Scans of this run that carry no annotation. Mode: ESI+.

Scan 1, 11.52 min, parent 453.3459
129.996:158; 187.035:1000; 189.044:123; 223.236:126; 226.990:130; 228.266:176; 239.146:158; 285.245:161; 296.323:169; 352.281:151; 371.174:197; 380.328:109; 383.241:158; 405.198:133; 407.208:158; 423.653:154; 424.337:137; 436.410:161; 450.193:130; 450.252:133; 451.220:123; 451.269:119; 451.513:109

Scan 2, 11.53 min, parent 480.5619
122.096:1000; 226.948:609; 235.152:667; 256.299:435; 270.313:522; 277.928:551; 287.279:826; 349.180:638; 358.344:536; 358.932:710; 374.458:696; 415.284:638; 435.770:652; 440.332:580; 441.296:740; 442.295:406; 462.493:740; 477.491:638; 478.521:391

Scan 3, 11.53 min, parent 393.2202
128.110:517; 149.952:412; 158.963:494; 197.202:588; 217.076:553; 226.952:1000; 255.056:459; 257.072:412; 308.940:494; 314.142:435; 325.061:435; 347.175:459; 349.184:541; 367.405:612; 390.192:671; 391.167:494; 391.238:541; 391.368:494

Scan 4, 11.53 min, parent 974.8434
154.819:87; 158.965:97; 226.951:1000; 242.937:73; 253.187:91; 313.155:95; 321.865:75; 362.924:532; 430.917:227; 436.868:89; 439.330:73; 480.540:97; 488.879:93; 498.912:79; 503.469:103; 537.926:77; 559.502:77; 566.883:184; 568.345:83; 618.347:87; 634.872:73; 701.166:85; 702.874:261; 756.408:81; 776.947:83; 812.868:89; 838.841:172; 839.495:109; 840.722:87; 842.483:77; 904.766:77; 970.830:83; 971.590:81; 971.632:87; 972.786:99; 974.843:75

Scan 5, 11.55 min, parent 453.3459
155.057:69; 173.115:59; 175.025:61; 184.928:59; 187.081:1000; 189.063:59; 218.979:73; 237.071:59; 252.937:127; 277.971:61; 287.151:64; 295.780:69; 310.260:63; 311.204:66; 315.232:110; 320.950:143; 352.889:74; 354.903:63; 366.990:57; 371.265:73; 371.960:76; 385.272:101; 385.358:69; 386.946:60; 413.317:61; 413.364:86; 419.363:59; 419.862:76; 434.521:66; 445.893:57; 450.478:100; 451.330:67; 451.392:106; 453.339:84

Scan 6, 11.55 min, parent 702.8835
142.968:86; 159.000:541; 175.188:150; 213.041:86; 227.005:1000; 257.156:102; 266.024:164; 285.879:84; 295.021:114; 297.368:91; 363.016:455; 414.394:91; 417.203:107; 430.245:95; 431.017:813; 432.024:186; 437.289:86; 454.441:84; 494.681:102; 499.025:332; 499.208:91; 565.713:114; 566.944:100; 567.022:134; 571.189:105; 619.084:84; 637.510:89; 637.565:127; 683.780:95; 698.660:100; 699.159:334; 699.653:518; 699.885:100; 700.143:202; 700.470:125; 700.703:125

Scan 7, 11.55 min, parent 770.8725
142.970:83; 149.097:81; 149.131:72; 159.002:283; 201.128:75; 207.995:74; 227.005:1000; 228.017:101; 229.019:88; 229.199:90; 230.990:75; 269.066:83; 295.013:96; 317.124:99; 322.278:75; 363.017:116; 428.467:75; 431.012:379; 499.022:342; 513.509:77; 521.306:79; 521.938:74; 567.029:208; 571.013:103; 613.293:88; 628.555:85; 635.031:198; 636.023:114; 685.384:72; 701.576:68; 703.034:132; 704.770:90; 705.045:75; 705.764:105; 705.805:77; 733.605:75

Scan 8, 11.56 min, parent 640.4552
130.034:336; 165.058:343; 177.204:313; 231.986:373; 232.945:321; 267.042:328; 268.280:321; 283.340:403; 285.189:313; 297.042:351; 369.970:321; 397.927:343; 402.040:351; 447.007:313; 492.665:321; 497.657:328; 501.206:321; 512.680:321; 520.697:358; 569.446:418; 575.278:381; 577.003:351; 582.328:425; 612.101:321; 620.452:313; 629.584:306; 637.792:351; 638.369:1000; 638.576:306; 638.616:328; 638.657:313; 638.838:694

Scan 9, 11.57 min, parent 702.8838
132.062:31; 159.002:232; 227.005:450; 266.030:39; 271.140:50; 279.902:32; 296.366:32; 320.935:36; 326.983:35; 344.322:31; 363.011:245; 364.019:34; 365.023:40; 377.249:31; 427.187:31; 431.016:1000; 432.019:139; 440.257:33; 499.018:191; 500.025:42; 567.025:360; 568.019:57; 587.420:32; 604.564:34; 623.455:32; 635.032:76; 699.157:260; 699.589:68; 699.601:35; 699.657:317; 700.159:110; 700.218:33; 700.573:52; 700.681:48; 700.910:43; 701.120:41

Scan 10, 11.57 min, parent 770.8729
70.879:81; 90.996:88; 133.135:86; 159.004:157; 160.013:78; 227.005:1000; 266.026:79; 341.296:64; 356.288:79; 363.014:133; 380.248:69; 402.027:71; 412.884:66; 431.014:342; 432.017:161; 461.029:78; 494.663:79; 494.708:81; 497.039:73; 498.434:74; 498.963:67; 499.020:230; 538.054:95; 557.180:64; 567.022:321; 570.076:74; 635.033:224; 659.744:69; 687.580:67; 699.990:76; 704.040:98; 704.793:85; 705.779:81; 755.723:66; 767.727:71; 768.908:111

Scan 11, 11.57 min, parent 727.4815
134.023:262; 159.003:256; 175.151:349; 184.933:244; 200.998:331; 227.006:581; 229.190:314; 252.937:221; 309.352:262; 320.938:331; 321.946:314; 330.252:244; 333.399:308; 363.018:279; 388.937:238; 390.942:256; 392.041:244; 441.984:221; 447.399:227; 496.019:285; 535.398:227; 552.458:238; 557.492:227; 585.377:267; 592.959:250; 615.745:291; 657.532:232; 661.530:296; 668.727:232; 673.316:244; 685.595:1000; 686.594:546; 687.605:407; 698.641:250; 699.169:250; 725.619:366

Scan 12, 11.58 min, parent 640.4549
108.108:296; 122.125:310; 133.020:331; 159.008:303; 171.107:401; 206.173:317; 227.003:444; 244.014:296; 253.032:289; 266.026:613; 271.222:289; 283.327:1000; 304.967:296; 314.386:296; 320.949:444; 341.363:359; 361.322:387; 375.870:345; 405.019:275; 411.401:324; 437.072:317; 440.963:296; 448.009:296; 469.435:373; 498.403:275; 566.716:303; 567.034:275; 570.463:282; 579.511:282; 593.486:289; 607.539:303; 608.997:352; 609.041:282; 637.869:394; 638.114:310; 638.362:437

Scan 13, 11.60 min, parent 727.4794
108.104:382; 133.015:313; 159.000:1000; 165.127:336; 183.140:405; 226.999:611; 227.030:412; 242.986:374; 252.943:275; 266.017:374; 284.926:321; 301.179:282; 317.975:351; 337.000:351; 391.142:267; 453.978:298; 456.958:405; 459.098:305; 466.941:267; 524.956:344; 543.052:313; 550.438:275; 599.616:290; 614.678:405; 639.138:321; 639.430:282; 641.722:351; 683.757:298; 685.603:893; 686.595:366; 687.609:534; 698.642:344; 723.701:282; 725.089:305; 725.702:405; 725.770:374

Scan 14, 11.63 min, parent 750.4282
197.120:56; 227.061:237; 271.288:52; 339.205:49; 363.103:69; 419.132:50; 431.116:85; 448.120:105; 458.054:60; 461.247:70; 480.155:53; 497.257:52; 499.141:53; 503.598:53; 525.536:49; 543.337:56; 559.568:60; 653.635:78; 670.583:74; 675.811:54; 679.923:50; 683.751:58; 695.684:90; 708.220:58; 709.718:1000; 710.724:413; 711.723:689; 712.723:236; 713.731:53; 736.924:49; 746.319:53; 746.782:64; 747.043:49; 747.200:168; 748.219:167; 748.365:49

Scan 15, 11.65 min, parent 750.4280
159.004:67; 200.999:41; 227.007:131; 266.036:42; 292.705:46; 327.207:53; 333.320:38; 342.328:47; 363.005:76; 363.031:54; 401.275:42; 411.216:49; 439.027:46; 439.336:52; 480.010:42; 488.336:46; 494.675:43; 506.448:40; 514.987:38; 616.704:38; 654.479:61; 668.837:43; 674.941:47; 683.577:46; 683.620:55; 693.518:65; 709.549:1000; 710.554:609; 710.654:47; 711.551:666; 712.551:304; 713.561:101; 714.571:64; 747.023:85; 748.030:60; 748.817:70

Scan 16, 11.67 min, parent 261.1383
174.104:570; 190.988:653; 242.020:722; 242.202:556; 248.133:584; 259.033:722; 259.113:722; 259.282:1000

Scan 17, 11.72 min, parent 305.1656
226.176:326; 303.253:492; 303.292:1000

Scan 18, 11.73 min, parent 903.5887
107.000:106; 130.047:91; 159.043:332; 223.133:89; 227.065:1000; 228.074:115; 229.071:87; 266.092:147; 290.085:95; 295.083:150; 329.192:93; 339.152:89; 363.107:293; 364.118:95; 421.098:115; 431.125:390; 459.163:87; 473.482:106; 475.521:106; 499.161:147; 519.475:93; 524.469:132; 533.475:100; 549.559:87; 565.523:111; 567.162:126; 575.541:102; 606.686:95; 635.192:267; 703.210:503; 771.242:197; 839.255:182; 839.889:124; 844.979:95; 900.904:93; 902.074:113

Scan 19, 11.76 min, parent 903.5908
82.928:92; 146.189:90; 159.043:294; 227.064:1000; 263.269:101; 266.081:96; 290.053:82; 293.110:96; 321.034:82; 331.155:103; 363.105:283; 364.141:115; 421.097:84; 431.133:99; 499.149:185; 506.488:94; 567.171:142; 581.512:92; 583.545:96; 593.567:82; 633.002:84; 635.190:138; 671.285:121; 681.054:109; 703.207:255; 711.717:90; 763.836:84; 768.184:96; 771.343:90; 779.971:86; 834.213:96; 839.251:154; 839.661:84; 839.918:150; 840.905:133; 871.966:88

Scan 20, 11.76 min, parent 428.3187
66.949:62; 93.028:73; 134.166:70; 158.196:70; 159.042:204; 160.047:86; 167.187:77; 168.137:70; 170.145:82; 173.178:98; 204.999:87; 217.227:102; 227.065:1000; 269.233:73; 284.261:104; 287.266:71; 293.072:71; 295.090:68; 319.341:66; 350.385:68; 356.393:277; 357.393:209; 358.398:107; 359.398:111; 363.098:86; 363.143:84; 367.412:68; 370.414:105; 371.403:70; 382.067:68; 385.409:62; 390.480:93; 424.667:62; 426.506:79

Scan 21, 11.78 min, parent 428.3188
134.163:104; 135.161:42; 136.167:61; 159.042:149; 161.164:47; 167.155:51; 168.138:152; 170.134:52; 170.157:47; 211.887:45; 227.064:1000; 227.113:47; 228.066:103; 240.092:55; 245.749:55; 274.801:46; 285.256:67; 287.259:47; 295.083:108; 316.354:46; 318.356:50; 330.303:42; 349.341:42; 356.388:375; 357.390:47; 358.393:39; 359.387:86; 363.119:57; 367.411:47; 385.440:57; 387.196:42; 426.419:44; 426.463:47

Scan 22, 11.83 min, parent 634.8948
130.017:155; 159.003:513; 184.928:76; 226.770:80; 227.008:1000; 235.186:74; 244.966:76; 266.015:88; 283.339:86; 296.009:82; 313.036:88; 325.125:78; 352.238:112; 363.016:773; 363.078:84; 365.021:145; 373.285:84; 431.022:671; 431.100:90; 432.026:131; 433.377:80; 459.002:119; 478.654:104; 486.100:76; 499.020:270; 503.069:94; 510.704:80; 520.716:88; 569.461:86; 579.244:82; 585.518:80; 587.615:74; 599.048:92; 599.536:88; 632.656:76; 632.811:84

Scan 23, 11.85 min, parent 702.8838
91.019:104; 132.123:111; 133.127:90; 147.153:184; 149.142:109; 159.002:334; 174.976:84; 227.008:1000; 279.795:94; 289.171:238; 290.183:117; 295.174:133; 303.189:111; 323.160:98; 345.247:297; 347.238:100; 348.172:94; 363.015:322; 364.024:86; 401.322:121; 402.316:162; 418.323:107; 431.022:924; 432.024:137; 433.033:86; 439.264:96; 460.328:86; 499.027:244; 500.022:115; 567.030:303; 622.810:96; 635.030:119; 660.963:86; 698.675:143; 699.165:98; 699.659:131

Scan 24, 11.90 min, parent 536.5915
128.954:109; 129.988:188; 188.004:88; 200.947:94; 226.951:186; 242.915:106; 254.285:209; 256.257:90; 257.069:121; 257.273:102; 265.962:1000; 267.264:88; 282.316:125; 284.294:232; 284.346:94; 328.778:127; 372.969:92; 413.173:109; 441.311:169; 452.962:119; 467.208:102; 469.332:92; 471.794:90; 487.348:90; 499.813:102; 503.330:92; 515.426:104; 533.287:159; 533.466:98; 533.542:115; 533.839:136; 534.346:169; 534.443:115; 534.573:178

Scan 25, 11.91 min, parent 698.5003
111.116:102; 158.965:177; 201.055:100; 216.923:106; 217.081:100; 226.950:1000; 227.957:104; 267.186:102; 270.980:83; 289.899:88; 304.984:83; 311.295:75; 319.216:102; 362.927:255; 366.894:90; 368.887:94; 371.142:83; 390.852:90; 392.849:92; 396.872:88; 422.887:90; 428.925:75; 430.915:729; 431.083:79; 477.377:100; 490.957:77; 498.895:86; 498.950:106; 559.581:90; 566.887:370; 567.879:102; 572.842:88; 630.907:90; 696.435:131; 696.635:119; 696.998:79

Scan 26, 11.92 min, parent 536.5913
122.098:354; 197.968:394; 200.948:291; 226.951:497; 228.955:257; 265.964:1000; 278.784:234; 282.316:383; 284.293:577; 284.339:400; 285.296:434; 330.864:463; 336.842:240; 336.928:434; 354.784:303; 362.920:383; 401.935:332; 430.910:257; 453.772:349; 454.968:314; 465.227:240; 467.341:332; 469.918:394; 492.553:337; 494.526:280; 499.381:303; 508.545:251; 533.338:400; 533.835:280; 533.870:257; 534.301:297; 534.387:269; 534.548:429; 534.603:394; 534.837:240

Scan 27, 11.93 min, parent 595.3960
158.965:308; 184.885:439; 186.887:315; 191.086:300; 226.951:838; 240.100:315; 253.070:315; 254.871:292; 263.167:277; 265.955:346; 268.294:338; 282.313:361; 283.325:308; 311.304:300; 314.275:285; 340.389:354; 349.179:292; 360.317:292; 362.925:515; 364.926:285; 436.480:308; 441.278:331; 449.301:292; 458.959:331; 464.540:331; 492.537:531; 494.570:561; 509.301:369; 525.283:1000; 528.234:354; 558.565:292; 587.357:300; 591.464:377; 593.305:308; 593.382:292; 593.504:331

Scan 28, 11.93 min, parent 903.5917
50.898:97; 120.981:91; 216.923:111; 226.950:1000; 227.953:80; 230.928:82; 237.170:85; 283.270:113; 288.995:85; 294.937:161; 361.239:85; 362.924:198; 388.855:107; 420.892:93; 430.911:128; 431.909:89; 459.944:103; 489.287:111; 490.882:122; 492.255:82; 504.247:89; 525.565:93; 538.244:91; 566.883:219; 597.866:93; 629.133:82; 634.868:99; 700.812:82; 702.861:262; 703.871:95; 741.878:82; 767.035:93; 770.859:202; 771.841:82; 830.537:85; 841.513:115

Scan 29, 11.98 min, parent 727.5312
97.064:53; 119.083:88; 129.051:57; 135.087:78; 162.947:51; 185.093:45; 216.920:45; 226.952:135; 237.079:48; 242.928:50; 302.221:46; 304.939:56; 311.284:44; 320.862:77; 363.221:46; 388.899:49; 484.150:51; 537.912:49; 540.898:48; 545.453:48; 573.419:44; 577.448:63; 592.812:71; 600.492:52; 641.464:75; 644.669:44; 679.403:46; 685.432:1000; 686.434:667; 687.437:171; 689.415:44; 690.864:46; 703.445:48; 709.687:65; 725.359:46; 726.026:44

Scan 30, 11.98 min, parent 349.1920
101.061:382; 216.917:336; 218.177:382; 347.169:1000; 347.203:427; 347.254:791

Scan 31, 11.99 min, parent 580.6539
132.990:79; 212.238:77; 226.949:132; 242.922:81; 243.943:118; 245.113:100; 254.286:104; 282.317:196; 286.302:81; 311.948:104; 338.335:86; 340.373:77; 362.923:118; 368.910:77; 371.119:96; 373.173:75; 375.183:75; 380.937:124; 400.915:75; 447.797:75; 447.894:153; 482.527:94; 492.535:112; 493.232:83; 493.552:126; 511.382:81; 536.577:1000; 537.580:350; 537.644:106; 541.403:83; 541.434:151; 564.590:88; 577.857:100; 578.348:81; 578.477:90; 578.587:106

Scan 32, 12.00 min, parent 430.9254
86.083:40; 90.080:44; 130.032:38; 157.048:43; 158.963:227; 188.804:39; 214.179:56; 226.951:1000; 227.952:101; 228.967:35; 229.159:36; 250.874:49; 265.961:44; 294.932:38; 296.936:41; 311.281:62; 320.858:36; 323.148:55; 362.930:41; 428.278:51; 429.218:35; 429.264:42; 429.329:46

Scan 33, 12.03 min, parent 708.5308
383.142:39; 439.202:146; 440.204:62; 495.265:1000; 496.271:199; 497.271:45; 551.328:441; 552.329:153; 607.388:189; 608.394:64; 663.453:459; 664.457:276; 665.459:71

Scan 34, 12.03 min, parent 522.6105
184.881:330; 204.971:330; 219.858:364; 226.952:330; 254.290:330; 258.190:415; 262.767:297; 268.294:348; 270.279:500; 270.314:1000; 271.313:356; 317.920:517; 320.866:517; 387.146:551; 388.868:466; 474.294:373; 519.325:593; 519.571:305; 520.544:551; 520.589:830

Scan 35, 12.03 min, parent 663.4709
149.095:105; 156.988:84; 158.964:79; 181.074:98; 208.069:81; 226.951:654; 264.801:74; 281.937:72; 294.943:158; 300.331:79; 327.075:162; 328.080:72; 333.181:97; 362.925:218; 383.140:202; 384.156:70; 395.117:72; 420.169:77; 430.914:193; 439.204:462; 440.204:146; 441.213:84; 495.260:1000; 496.270:330; 525.278:69; 551.330:243; 568.615:83; 607.387:193; 608.382:77; 608.416:67; 610.399:74; 625.444:76; 661.371:84; 661.407:86; 661.453:171; 661.554:111

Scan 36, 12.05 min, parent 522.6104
110.107:446; 182.889:391; 184.881:1000; 216.916:892; 226.956:554; 236.264:402; 270.318:457; 282.318:544; 284.297:391; 320.865:315; 388.852:511; 391.167:565; 395.240:641; 428.966:446; 446.294:609; 453.212:478; 455.329:576; 462.715:380; 480.504:402; 482.343:391; 483.034:435; 490.305:424; 492.558:359; 502.535:380; 519.486:304; 519.546:315; 519.562:261; 519.806:544; 520.552:685; 520.579:663; 520.826:435

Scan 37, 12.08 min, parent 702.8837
123.087:69; 158.963:273; 184.892:73; 189.176:63; 216.926:61; 226.950:946; 247.897:59; 250.981:70; 273.183:72; 294.935:99; 305.095:58; 318.971:58; 324.902:62; 362.037:55; 362.928:223; 383.150:55; 409.193:63; 419.198:61; 430.910:636; 431.930:63; 439.203:181; 495.263:1000; 498.901:286; 551.325:425; 551.401:105; 566.885:238; 607.390:125; 608.423:57; 619.494:55; 634.882:57; 662.205:59; 663.449:757; 664.500:89; 698.989:116; 699.494:68; 700.449:74

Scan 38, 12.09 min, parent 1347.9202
226.949:80; 243.943:37; 291.263:37; 379.924:38; 421.786:50; 430.907:62; 469.930:37; 477.146:51; 491.323:44; 498.897:75; 566.885:78; 663.542:37; 681.327:40; 685.436:1000; 685.622:46; 686.435:400; 687.340:41; 687.442:99; 688.446:53; 691.893:49; 701.406:40; 702.855:46; 716.829:38; 735.823:41; 741.514:48; 770.854:56; 838.839:38; 965.782:38; 998.037:44; 1020.776:52; 1100.774:44; 1144.236:57; 1178.762:46; 1335.089:41; 1335.431:44; 1346.290:40

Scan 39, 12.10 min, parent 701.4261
158.962:300; 160.971:75; 172.958:76; 226.950:588; 227.955:69; 233.032:61; 293.887:68; 294.934:75; 312.291:73; 362.922:123; 365.940:66; 369.869:62; 401.228:62; 417.818:75; 425.883:64; 430.913:1000; 431.905:104; 432.911:85; 495.243:66; 495.283:64; 498.898:220; 509.276:66; 537.200:69; 566.885:106; 569.079:71; 607.382:68; 636.908:73; 669.466:76; 687.632:69; 697.412:68; 697.669:83; 698.482:286; 698.984:132; 699.406:104; 699.484:66; 699.586:97

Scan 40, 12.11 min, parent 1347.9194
211.186:56; 226.951:53; 265.964:62; 427.725:53; 430.907:87; 456.969:62; 498.892:59; 631.085:53; 634.882:101; 663.454:53; 664.444:53; 674.496:84; 675.743:54; 681.103:57; 685.434:1000; 685.724:53; 686.437:854; 687.446:119; 688.446:60; 699.220:65; 702.577:57; 725.129:62; 726.448:56; 770.969:57; 804.625:57; 807.049:53; 837.634:54; 893.067:53; 907.807:59; 1003.691:54; 1017.358:57; 1082.813:63; 1099.387:65; 1111.869:80; 1208.812:69; 1233.251:60

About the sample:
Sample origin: Cyanobacteria
MS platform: maXis
Preparation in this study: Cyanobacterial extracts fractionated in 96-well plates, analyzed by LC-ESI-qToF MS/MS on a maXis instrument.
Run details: method: LC-ESI-qToF MS/MS, maXis
Project: Cyanobacteria
